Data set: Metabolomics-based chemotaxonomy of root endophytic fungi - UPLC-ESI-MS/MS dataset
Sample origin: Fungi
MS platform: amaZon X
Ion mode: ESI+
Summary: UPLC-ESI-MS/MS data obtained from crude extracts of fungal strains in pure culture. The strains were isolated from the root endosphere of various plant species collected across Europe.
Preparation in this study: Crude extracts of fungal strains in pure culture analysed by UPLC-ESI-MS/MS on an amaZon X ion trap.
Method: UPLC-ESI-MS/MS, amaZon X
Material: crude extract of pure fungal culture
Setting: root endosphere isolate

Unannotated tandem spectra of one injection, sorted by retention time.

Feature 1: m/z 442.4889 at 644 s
pk 426.263 10
pk 425.232 47
pk 424.283 51
pk 423.283 31
pk 415.227 4
pk 414.300 9
pk 408.240 5
pk 407.240 10
pk 406.319 5
pk 405.180 7
pk 398.263 4
pk 397.262 7
pk 396.336 28
pk 379.262 3
pk 339.151 4
pk 317.134 4
pk 315.164 7
pk 283.080 4
pk 282.143 4
pk 281.210 25
pk 249.129 4
pk 215.080 4
pk 187.020 7
pk 186.060 100
pk 174.032 5
pk 162.101 6
pk 158.100 14
pk 130.089 4

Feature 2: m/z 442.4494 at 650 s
pk 426.255 8
pk 425.280 80
pk 424.261 81
pk 423.260 100
pk 422.241 8
pk 414.332 12
pk 407.264 44
pk 406.284 12
pk 405.277 25
pk 397.409 8
pk 396.295 16
pk 395.226 21
pk 383.247 8
pk 353.124 7
pk 341.347 16
pk 340.315 73
pk 337.182 8
pk 317.159 30
pk 315.142 26
pk 300.149 24
pk 299.129 33
pk 283.231 28
pk 281.240 22
pk 271.131 10
pk 243.131 7
pk 186.055 74
pk 158.080 8
pk 140.106 8

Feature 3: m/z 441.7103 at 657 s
pk 425.262 45
pk 424.294 27
pk 423.249 50
pk 422.270 19
pk 415.307 18
pk 414.304 100
pk 413.332 4
pk 407.224 6
pk 406.234 8
pk 405.333 7
pk 397.295 10
pk 396.281 18
pk 381.203 8
pk 371.217 8
pk 355.214 5
pk 340.337 7
pk 324.312 6
pk 318.137 10
pk 317.149 58
pk 315.186 7
pk 309.297 8
pk 300.129 6
pk 299.130 12
pk 281.283 9
pk 255.145 4
pk 186.043 37
pk 161.117 7
pk 158.048 14

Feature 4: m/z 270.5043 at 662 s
pk 255.022 6
pk 253.285 13
pk 252.116 5
pk 251.134 22
pk 241.037 7
pk 237.220 7
pk 229.141 10
pk 227.109 11
pk 219.175 10
pk 215.008 13
pk 214.208 9
pk 213.162 6
pk 211.183 7
pk 201.084 7
pk 199.058 8
pk 195.053 5
pk 187.099 9
pk 177.046 7
pk 163.086 6
pk 158.137 100
pk 157.053 5
pk 142.115 7
pk 141.100 5
pk 109.051 20
pk 102.037 12

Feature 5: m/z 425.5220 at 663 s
pk 409.229 12
pk 408.238 25
pk 407.274 100
pk 406.723 4
pk 406.262 19
pk 398.240 4
pk 397.245 14
pk 390.248 5
pk 389.286 9
pk 382.338 6
pk 380.190 5
pk 379.223 16
pk 341.185 4
pk 337.182 4
pk 324.355 13
pk 323.182 4
pk 301.152 30
pk 298.055 4
pk 283.118 37
pk 267.124 4
pk 265.161 12
pk 256.144 6
pk 255.140 25
pk 253.111 5
pk 245.116 6
pk 239.073 4
pk 237.117 4
pk 229.110 5

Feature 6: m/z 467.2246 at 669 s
pk 457.187 15
pk 451.313 27
pk 450.288 27
pk 449.348 15
pk 449.234 100
pk 448.391 15
pk 448.148 12
pk 447.212 47
pk 437.179 21
pk 436.291 12
pk 432.270 10
pk 431.261 25
pk 429.427 12
pk 427.088 19
pk 426.180 73
pk 420.207 13
pk 409.294 13
pk 408.244 13
pk 393.326 20
pk 349.139 15
pk 341.138 10
pk 339.181 11
pk 337.184 19
pk 329.169 12
pk 325.062 15
pk 311.050 10
pk 295.129 19
pk 242.957 11

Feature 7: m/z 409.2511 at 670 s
pk 392.152 10
pk 391.262 100
pk 390.255 12
pk 389.230 34
pk 381.267 65
pk 379.285 26
pk 373.395 13
pk 373.205 19
pk 363.235 15
pk 361.281 10
pk 351.237 9
pk 349.159 16
pk 325.184 13
pk 323.118 11
pk 321.209 23
pk 317.285 10
pk 316.214 9
pk 312.213 11
pk 288.999 12
pk 285.186 19
pk 283.159 77
pk 267.227 12
pk 265.120 10
pk 239.062 9
pk 225.066 11
pk 201.193 10
pk 190.057 24
pk 162.034 14

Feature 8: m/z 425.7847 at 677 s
pk 409.280 14
pk 408.348 6
pk 407.267 33
pk 406.119 2
pk 391.232 4
pk 389.268 4
pk 381.266 2
pk 367.210 4
pk 366.176 21
pk 365.153 100
pk 339.131 2
pk 311.164 3
pk 310.086 3
pk 309.081 4
pk 303.303 3
pk 301.110 3
pk 299.146 3
pk 295.131 2
pk 285.113 3
pk 281.113 13
pk 267.107 4
pk 257.108 2
pk 227.141 2
pk 207.135 3
pk 173.093 2

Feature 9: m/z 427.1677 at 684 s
pk 410.315 30
pk 409.301 90
pk 408.270 39
pk 407.245 100
pk 398.268 7
pk 397.209 8
pk 391.208 27
pk 389.231 13
pk 381.288 18
pk 379.244 11
pk 365.185 30
pk 363.246 7
pk 355.110 8
pk 339.189 15
pk 337.207 10
pk 325.325 8
pk 311.281 20
pk 309.137 9
pk 303.213 28
pk 301.174 22
pk 299.167 11
pk 285.211 18
pk 283.170 13
pk 281.189 7
pk 267.099 10
pk 265.141 9
pk 231.089 7
pk 173.041 8

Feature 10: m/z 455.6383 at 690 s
pk 439.268 42
pk 438.289 50
pk 437.256 48
pk 436.295 24
pk 429.266 8
pk 428.317 26
pk 425.294 8
pk 424.264 32
pk 421.265 14
pk 411.261 44
pk 410.332 26
pk 409.266 17
pk 408.298 11
pk 396.285 8
pk 395.234 14
pk 394.302 19
pk 393.263 60
pk 376.243 10
pk 375.214 15
pk 331.153 9
pk 303.161 12
pk 281.228 16
pk 201.022 8
pk 200.071 100
pk 186.063 8
pk 176.049 8
pk 172.074 15
pk 140.122 12

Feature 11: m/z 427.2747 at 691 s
pk 410.213 20
pk 409.291 100
pk 408.273 16
pk 407.286 36
pk 392.187 4
pk 391.270 28
pk 389.262 4
pk 381.272 8
pk 380.219 5
pk 379.322 8
pk 365.204 5
pk 339.174 7
pk 325.224 4
pk 321.203 5
pk 319.226 5
pk 317.124 4
pk 309.210 5
pk 303.212 13
pk 301.177 14
pk 299.196 9
pk 285.175 15
pk 284.219 4
pk 283.172 14
pk 273.105 4
pk 267.149 14
pk 255.188 6
pk 231.156 6
pk 193.089 4

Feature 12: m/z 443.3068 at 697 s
pk 426.249 20
pk 425.282 100
pk 424.295 20
pk 423.258 31
pk 414.283 5
pk 413.267 5
pk 408.301 7
pk 407.254 25
pk 398.229 7
pk 397.295 22
pk 396.237 3
pk 395.292 18
pk 380.268 4
pk 379.266 7
pk 355.181 10
pk 337.160 5
pk 325.225 4
pk 323.092 4
pk 315.113 5
pk 313.146 5
pk 311.305 13
pk 301.173 39
pk 299.154 5
pk 283.177 17
pk 281.196 4
pk 261.114 5
pk 255.194 5
pk 247.097 6

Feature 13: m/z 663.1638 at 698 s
pk 652.797 6
pk 647.060 6
pk 646.327 11
pk 645.291 34
pk 644.443 23
pk 643.305 40
pk 629.254 8
pk 627.276 9
pk 607.366 13
pk 598.256 8
pk 585.392 9
pk 573.375 8
pk 563.251 7
pk 561.325 8
pk 551.239 11
pk 550.364 15
pk 550.169 23
pk 549.204 100
pk 521.294 7
pk 481.227 11
pk 452.376 6
pk 450.158 13
pk 449.167 29
pk 354.169 13
pk 351.166 12
pk 337.160 19
pk 336.143 88
pk 218.089 10

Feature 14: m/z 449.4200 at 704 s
pk 433.169 36
pk 432.024 37
pk 431.270 83
pk 430.239 48
pk 429.258 100
pk 428.686 14
pk 413.351 50
pk 412.403 22
pk 411.168 37
pk 407.254 15
pk 405.180 16
pk 402.189 20
pk 377.209 26
pk 361.147 15
pk 360.138 22
pk 337.275 18
pk 336.200 17
pk 335.288 77
pk 332.038 28
pk 331.834 14
pk 319.205 30
pk 317.244 21
pk 307.002 33
pk 305.153 14
pk 299.124 21
pk 297.103 16
pk 195.138 18
pk 184.935 17

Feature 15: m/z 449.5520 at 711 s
pk 433.187 4
pk 432.257 5
pk 431.216 12
pk 430.280 7
pk 423.264 2
pk 414.209 3
pk 405.286 2
pk 404.216 3
pk 393.230 2
pk 390.102 2
pk 376.268 2
pk 364.192 2
pk 341.151 4
pk 340.157 22
pk 339.150 100
pk 337.197 6
pk 336.228 2
pk 263.136 3

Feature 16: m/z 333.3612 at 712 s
pk 328.005 17
pk 326.057 8
pk 316.136 18
pk 315.195 100
pk 314.138 27
pk 313.002 12
pk 312.016 41
pk 309.969 9
pk 303.023 10
pk 301.130 11
pk 289.044 13
pk 284.057 13
pk 271.184 8
pk 270.063 7
pk 266.133 7
pk 265.958 7
pk 242.998 8
pk 241.927 8
pk 237.931 7
pk 236.999 7
pk 236.093 14
pk 226.018 8
pk 224.082 12
pk 212.042 11
pk 209.953 7
pk 203.959 7
pk 191.073 9
pk 188.015 7

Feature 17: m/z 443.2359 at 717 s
pk 426.249 33
pk 425.241 100
pk 424.275 46
pk 423.254 85
pk 415.184 8
pk 412.175 6
pk 409.377 6
pk 408.234 8
pk 407.252 25
pk 406.246 7
pk 405.332 17
pk 399.294 10
pk 397.262 31
pk 396.199 12
pk 395.250 23
pk 381.271 11
pk 379.333 10
pk 378.170 6
pk 319.114 9
pk 317.119 31
pk 315.121 8
pk 303.234 15
pk 299.145 32
pk 283.115 8
pk 269.139 6
pk 255.184 9
pk 237.179 9
pk 186.063 7

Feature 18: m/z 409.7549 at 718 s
pk 393.234 12
pk 392.223 30
pk 391.257 100
pk 390.281 10
pk 381.243 14
pk 373.322 9
pk 363.300 16
pk 339.190 11
pk 325.258 11
pk 324.186 6
pk 321.123 7
pk 311.162 7
pk 299.090 6
pk 285.172 23
pk 284.163 14
pk 283.170 54
pk 281.141 8
pk 268.148 7
pk 267.149 16
pk 265.043 8
pk 245.125 7
pk 215.139 6
pk 191.072 8
pk 190.035 21
pk 173.043 7
pk 162.073 16
pk 159.101 6
pk 129.081 6

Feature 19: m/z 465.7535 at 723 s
pk 462.457 13
pk 449.248 25
pk 448.238 27
pk 447.271 100
pk 446.395 11
pk 446.063 16
pk 439.273 12
pk 437.284 11
pk 423.350 17
pk 422.425 8
pk 421.291 10
pk 416.254 10
pk 405.225 18
pk 393.241 10
pk 381.054 14
pk 377.237 8
pk 371.303 11
pk 359.141 11
pk 355.098 17
pk 351.230 10
pk 342.022 8
pk 335.248 8
pk 325.303 9
pk 323.991 15
pk 319.304 8
pk 312.170 19
pk 300.240 9
pk 297.083 17

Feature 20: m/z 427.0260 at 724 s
pk 410.273 9
pk 409.248 100
pk 408.228 20
pk 407.276 43
pk 398.262 4
pk 391.263 20
pk 389.293 5
pk 381.276 12
pk 379.248 8
pk 349.262 5
pk 339.173 5
pk 327.266 4
pk 325.194 4
pk 321.272 4
pk 309.165 4
pk 302.150 9
pk 301.163 16
pk 297.167 4
pk 285.157 11
pk 284.222 4
pk 283.145 14
pk 267.187 7
pk 265.152 4
pk 251.124 4
pk 231.110 4
pk 229.109 4
pk 170.077 6
pk 163.133 4

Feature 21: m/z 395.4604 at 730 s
pk 378.293 27
pk 377.293 95
pk 376.282 7
pk 336.307 3
pk 335.234 8
pk 325.216 16
pk 312.206 27
pk 311.204 100
pk 308.350 3
pk 307.183 20
pk 297.208 6
pk 294.216 6
pk 293.229 33
pk 283.107 4
pk 279.213 4
pk 271.190 20
pk 270.235 9
pk 269.179 48
pk 253.185 8
pk 252.148 6
pk 251.139 30
pk 241.156 12
pk 237.157 8
pk 227.145 4
pk 213.166 3
pk 209.187 6
pk 199.166 8
pk 185.112 4

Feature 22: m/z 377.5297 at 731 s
pk 294.284 10
pk 293.203 43
pk 283.188 9
pk 279.156 8
pk 254.161 12
pk 253.168 36
pk 251.189 26
pk 225.151 14
pk 223.117 9
pk 213.167 9
pk 211.197 24
pk 209.105 15
pk 199.048 8
pk 198.097 11
pk 197.098 38
pk 185.149 18
pk 183.085 19
pk 172.091 11
pk 171.137 100
pk 160.094 13
pk 159.117 72
pk 158.051 11
pk 157.114 74
pk 155.089 9
pk 143.043 9
pk 135.107 8
pk 131.017 7
pk 129.115 11

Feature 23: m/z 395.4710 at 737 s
pk 378.166 8
pk 377.267 100
pk 376.250 10
pk 359.239 5
pk 349.190 4
pk 337.243 7
pk 335.269 8
pk 325.214 29
pk 312.210 10
pk 311.198 84
pk 307.202 16
pk 293.219 40
pk 283.164 8
pk 271.235 14
pk 269.203 35
pk 267.173 7
pk 265.095 7
pk 253.137 9
pk 251.145 25
pk 241.061 5
pk 237.150 6
pk 228.239 8
pk 225.186 5
pk 215.190 12
pk 211.086 7
pk 199.083 7
pk 185.110 8
pk 140.073 4

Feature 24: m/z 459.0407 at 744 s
pk 457.343 2
pk 442.259 4
pk 441.299 12
pk 440.308 9
pk 439.312 20
pk 429.392 2
pk 425.258 4
pk 423.226 3
pk 422.382 5
pk 421.332 17
pk 411.139 2
pk 334.120 3
pk 333.190 46
pk 316.172 13
pk 315.168 100
pk 314.709 2
pk 200.082 6
pk 191.101 2
pk 185.195 2

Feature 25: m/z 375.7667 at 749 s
pk 359.255 10
pk 305.175 10
pk 291.165 12
pk 277.126 19
pk 275.200 4
pk 263.195 7
pk 262.140 4
pk 252.207 4
pk 251.147 50
pk 250.112 32
pk 249.113 100
pk 248.143 4
pk 236.122 5
pk 235.137 14
pk 225.173 7
pk 224.182 4
pk 223.091 31
pk 211.151 14
pk 210.173 5
pk 209.135 13
pk 199.161 6
pk 197.133 8
pk 195.046 5
pk 193.046 5
pk 183.085 4
pk 171.146 4
pk 157.147 6
pk 130.865 4

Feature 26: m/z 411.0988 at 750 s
pk 394.286 26
pk 393.258 100
pk 392.300 6
pk 391.275 25
pk 378.285 3
pk 377.220 5
pk 375.325 9
pk 374.276 6
pk 323.196 7
pk 309.156 5
pk 307.179 3
pk 287.163 6
pk 286.168 22
pk 285.173 16
pk 283.206 11
pk 269.165 11
pk 268.144 16
pk 267.135 16
pk 255.154 3
pk 243.162 10
pk 241.167 12
pk 229.168 8
pk 219.108 4
pk 215.101 5
pk 191.089 5
pk 190.133 4
pk 173.091 4
pk 162.143 3

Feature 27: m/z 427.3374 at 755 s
pk 410.272 22
pk 409.256 100
pk 408.293 21
pk 407.284 66
pk 393.295 6
pk 392.251 6
pk 391.244 13
pk 389.282 11
pk 381.294 10
pk 379.331 6
pk 369.276 8
pk 325.283 9
pk 303.163 9
pk 301.185 17
pk 299.210 9
pk 285.211 18
pk 283.189 14
pk 281.231 6
pk 265.162 7
pk 263.080 7
pk 257.163 7
pk 249.199 7
pk 231.108 6
pk 229.108 7
pk 227.092 6
pk 189.085 12
pk 187.099 9
pk 177.111 7

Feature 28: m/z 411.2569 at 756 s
pk 394.301 25
pk 393.260 100
pk 392.277 11
pk 391.276 23
pk 381.321 7
pk 375.311 13
pk 336.160 10
pk 323.220 6
pk 321.193 5
pk 311.202 4
pk 309.192 7
pk 287.142 10
pk 286.107 5
pk 285.114 10
pk 284.205 13
pk 283.172 41
pk 269.150 15
pk 268.195 6
pk 267.154 8
pk 257.114 6
pk 255.118 5
pk 251.101 16
pk 243.148 6
pk 229.130 5
pk 213.122 5
pk 190.039 13
pk 162.056 7
pk 159.130 6

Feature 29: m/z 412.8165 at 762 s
pk 395.240 20
pk 394.316 27
pk 393.313 100
pk 383.322 7
pk 376.286 5
pk 375.271 13
pk 365.234 12
pk 353.322 5
pk 341.201 7
pk 327.236 6
pk 323.219 5
pk 313.280 5
pk 311.168 4
pk 287.169 11
pk 286.175 7
pk 285.180 13
pk 284.177 7
pk 283.161 6
pk 269.146 12
pk 267.132 7
pk 257.145 5
pk 255.238 5
pk 245.090 4
pk 241.119 5
pk 227.148 4
pk 217.175 5
pk 191.019 8
pk 190.040 4

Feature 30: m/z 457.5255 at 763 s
pk 441.230 11
pk 440.345 17
pk 439.191 30
pk 438.255 22
pk 425.216 4
pk 423.353 7
pk 422.288 7
pk 421.346 5
pk 421.149 7
pk 413.261 7
pk 412.462 4
pk 412.307 7
pk 407.324 4
pk 398.167 5
pk 396.226 4
pk 395.276 7
pk 367.396 30
pk 366.426 100
pk 333.128 3
pk 315.174 9
pk 307.165 6
pk 301.245 3
pk 287.111 6
pk 270.114 7
pk 256.151 4
pk 228.174 4
pk 212.258 27
pk 201.052 4
